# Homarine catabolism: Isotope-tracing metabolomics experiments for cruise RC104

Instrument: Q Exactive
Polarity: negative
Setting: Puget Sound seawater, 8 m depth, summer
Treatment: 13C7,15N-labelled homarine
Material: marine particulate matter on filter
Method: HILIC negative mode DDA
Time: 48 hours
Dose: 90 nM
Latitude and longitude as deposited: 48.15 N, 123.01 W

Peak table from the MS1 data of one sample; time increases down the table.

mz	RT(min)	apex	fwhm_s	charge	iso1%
145.0508	6.65	1.1e5	18	-	-
120.0555	6.65	1.0e5	9	-	-
61.0009	6.65	9.1e4	5	-	-
105.0445	6.65	8.2e4	19	-	-
131.0351	6.65	7.6e4	5	-	-
133.0507	6.65	6.8e4	15	-	-
118.0398	6.65	5.7e4	20	-	-
148.0505	6.65	5.5e4	19	-	-
130.0399	6.65	5.2e4	20	-	-
88.0391	6.65	5.1e4	98	-	-
171.0667	6.65	4.2e4	11	-	-
159.0666	6.65	3.9e4	12	-	-
146.0712	6.65	3.3e4	24	-	-
162.0776	6.65	2.1e4	11	-	-
133.0396	6.65	2.0e4	15	-	-
212.1239	6.65	1.9e4	20	-	-
165.0677	6.65	1.9e4	17	-	-
79.9561	6.65	1.7e4	37	-	-
138.0298	6.65	1.3e4	9	-	-
61.1150	6.67	8.5e4	9	-	-
116.0242	6.67	1.9e4	18	-	-
147.0441	6.67	1.7e4	29	-	-
189.0774	6.67	1.7e4	29	-	-
211.2790	6.69	4.7e4	16	-	-
228.9314	6.69	1.9e4	42	-	-
61.0363	6.72	3.7e4	12	-	-
122.9663	6.74	4.2e4	92	-	-
114.0184	6.74	3.3e4	12	-	-
238.1274	6.74	1.9e4	17	-	-
355.1871	6.74	1.5e4	68	-	-
125.8985	6.74	1.5e4	61	-	-
188.9385	6.79	2.6e4	58	-	-
179.9575	6.79	2.5e4	14	-	-
121.0281	6.79	2.1e4	10	-	-
172.1210	6.79	2.1e4	25	-	-
95.9832	6.79	1.7e4	33	-	-
212.0262	6.79	1.6e4	27	-	-
211.0619	6.81	1.6e4	104	-	-
157.0510	6.83	5.0e4	9	-	-
328.0449	6.83	4.5e4	29	-	-
203.1031	6.83	3.9e4	24	-	-
160.9533	6.83	1.6e4	10	-	-
157.0144	6.85	7.6e4	6	-	-
136.0505	6.85	7.5e4	5	-	-
133.0508	6.85	5.5e4	13	-	-
150.0663	6.85	5.3e4	5	-	-
118.0398	6.85	5.1e4	6	-	-
124.0504	6.85	4.9e4	6	-	-
107.0238	6.85	4.2e4	5	-	-
108.0555	6.85	3.8e4	10	-	-
163.0617	6.85	3.8e4	8	-	-
147.0666	6.85	3.8e4	8	-	-
162.9590	6.85	3.1e4	58	-	-
175.0617	6.85	2.7e4	20	-	-
149.0459	6.85	2.4e4	9	-	-
202.0726	6.85	1.9e4	12	-	-
211.9117	6.85	1.8e4	12	-	-
123.0187	6.85	1.8e4	70	-	-
135.0666	6.85	1.8e4	5	-	-
61.0256	6.85	1.7e4	18	-	-
90.0084	6.85	1.6e4	31	-	-
165.0771	6.85	1.6e4	49	-	-
61.0168	6.89	4.4e4	13	-	-
166.9564	6.89	2.5e4	33	-	-
61.0008	6.91	1.0e5	16	-	-
165.0710	6.91	2.2e4	22	-	-
158.0158	6.94	1.6e4	23	-	-
220.0084	6.96	1.7e4	17	-	-
248.9729	6.96	1.7e4	64	-	-
159.0664	6.98	1.8e4	9	-	-
235.9531	6.98	1.6e4	64	-	-
197.0050	7.01	2.7e4	24	-	-
121.0283	7.01	2.5e4	17	-	-
87.0074	7.01	1.9e4	24	-	-
136.0271	7.03	2.5e4	22	-	-
171.1017	7.03	1.6e4	35	-	-
140.9852	7.05	6.8e4	19	-	-
61.0361	7.05	5.0e4	9	-	-
175.0103	7.05	2.7e4	22	-	-
212.0261	7.05	1.7e4	12	-	-
215.0028	7.05	1.7e4	23	-	-
211.7864	7.05	1.7e4	15	-	-
157.0122	7.07	7.5e4	18	-	-
139.9165	7.09	1.8e4	16	-	-
61.0043	7.09	1.6e4	62	-	-
222.9142	7.09	1.3e4	36	-	-
61.1150	7.11	1.1e5	16	-	-
136.0505	7.11	9.4e4	5	-	-
121.0507	7.11	7.6e4	5	-	-
118.0398	7.11	6.6e4	5	-	-
124.0504	7.11	6.4e4	13	-	-
68.0129	7.11	5.9e4	13	-	-
131.0351	7.11	5.8e4	5	-	-
163.0616	7.11	5.8e4	10	-	-
171.0667	7.11	5.6e4	9	-	-
159.0667	7.11	4.8e4	5	-	-
211.2790	7.11	4.6e4	25	-	-
61.0167	7.11	4.3e4	7	-	-
96.0554	7.11	3.9e4	13	-	-
172.9570	7.11	3.4e4	74	-	-
76.9867	7.11	3.3e4	14	-	-
93.0081	7.11	3.2e4	24	-	-
110.0428	7.11	2.7e4	7	-	-
198.0779	7.11	2.6e4	25	-	-
149.0458	7.11	2.4e4	8	-	-
173.0823	7.11	2.2e4	23	-	-
84.0191	7.11	1.9e4	15	-	-
98.0347	7.11	1.8e4	22	-	-
212.1331	7.11	1.6e4	8	-	-
61.0028	7.11	1.6e4	53	-	-
138.0298	7.11	1.3e4	14	-	-
226.0829	7.13	4.7e4	19	-	-
194.9051	7.13	1.7e4	33	-	-
107.9328	7.13	1.5e4	95	-	-
157.0860	7.16	1.7e4	42	-	-
76.9900	7.18	3.1e4	20	-	-
129.0181	7.18	2.5e4	35	-	-
157.0146	7.21	8.1e4	21	-	-
110.0347	7.21	5.7e4	29	-	-
251.1035	7.21	1.8e4	21	-	-
160.9533	7.21	1.4e4	8	-	-
145.0508	7.23	9.9e4	6	-	-
131.0351	7.23	5.7e4	5	-	-
171.0667	7.23	3.8e4	5	-	-
185.0922	7.23	1.5e4	7	-	-
84.9498	7.25	4.9e4	48	-	-
132.8667	7.27	2.6e4	28	-	-
157.0147	7.29	8.2e4	11	-	-
99.9245	7.29	2.4e4	98	-	-
101.0231	7.31	3.6e4	63	-	-
61.0043	7.31	1.6e4	34	-	-
212.1240	7.31	1.6e4	21	-	-
204.9124	7.31	1.6e4	68	-	-
212.1226	7.33	1.9e4	50	-	-
225.0878	7.33	1.9e4	24	-	-
61.0008	7.35	1.0e5	10	-	-
61.0166	7.35	3.5e4	9	-	-
117.0545	7.35	2.4e4	30	-	-
134.0712	7.35	2.1e4	10	-	-
118.9408	7.35	1.6e4	41	-	-
180.9571	7.38	4.8e4	50	-	-
305.1116	7.38	3.5e4	12	-	-
159.0665	7.38	2.5e4	12	-	-
222.9141	7.38	1.4e4	25	-	-
156.9421	7.40	2.8e4	53	-	-
154.9463	7.42	1.6e4	13	-	-
228.9314	7.42	1.4e4	9	-	-
199.0095	7.44	5.4e4	19	-	-
246.9294	7.44	2.6e4	67	-	-
189.1024	7.44	1.9e4	21	-	-
212.0544	7.46	8.9e4	12	-	-
61.0168	7.46	4.1e4	11	-	-
212.1309	7.46	4.0e4	24	-	-
131.0831	7.48	3.0e4	9	-	-
66.0084	7.48	2.2e4	13	-	-
206.0460	7.48	2.1e4	30	-	-
155.0815	7.51	6.5e4	18	-	-
212.0174	7.53	3.8e4	26	-	-
131.0351	7.53	3.8e4	8	-	-
159.0664	7.55	2.0e4	13	-	-
225.1124	7.55	1.6e4	35	-	-
121.0282	7.58	2.5e4	30	-	-
61.0020	7.58	1.8e4	31	-	-
215.1280	7.58	1.6e4	31	-	-
105.9881	7.60	6.9e4	81	-	-
228.0694	7.60	3.2e4	39	-	-
188.0771	7.60	1.7e4	14	-	-
139.9744	7.60	1.7e4	13	-	-
61.1150	7.62	9.7e4	14	-	-
212.0257	7.62	1.8e4	40	-	-
119.0157	7.62	1.4e4	17	-	-
61.0165	7.64	3.7e4	7	-	-
111.0438	7.64	1.8e4	50	-	-
211.9119	7.64	1.6e4	13	-	-
121.0282	7.66	2.5e4	19	-	-
133.0587	7.66	1.9e4	20	-	-
149.0457	7.68	1.9e4	9	-	-
89.0132	7.68	1.6e4	24	-	-
96.9343	7.70	2.6e4	46	-	-
119.0337	7.70	1.9e4	19	-	-
114.9004	7.72	2.4e4	67	-	-
198.9553	7.72	1.6e4	21	-	-
160.9532	7.72	1.4e4	43	-	-
148.0505	7.77	9.7e4	18	-	-
130.0398	7.77	9.6e4	10	-	-
121.0507	7.77	8.9e4	18	-	-
131.0351	7.77	8.8e4	14	-	-
133.0506	7.77	8.5e4	6	-	-
147.0665	7.77	7.7e4	6	-	-
171.0667	7.77	7.1e4	18	-	-
163.0616	7.77	6.6e4	13	-	-
159.0666	7.77	5.8e4	14	-	-
95.0237	7.77	5.6e4	14	-	-
96.0554	7.77	4.5e4	19	-	-
186.0776	7.77	4.4e4	29	-	-
114.0184	7.77	3.8e4	19	-	-
198.0778	7.77	3.8e4	6	-	-
144.0555	7.77	3.7e4	19	-	-
177.0773	7.77	3.6e4	6	-	-
149.0458	7.77	3.6e4	10	-	-
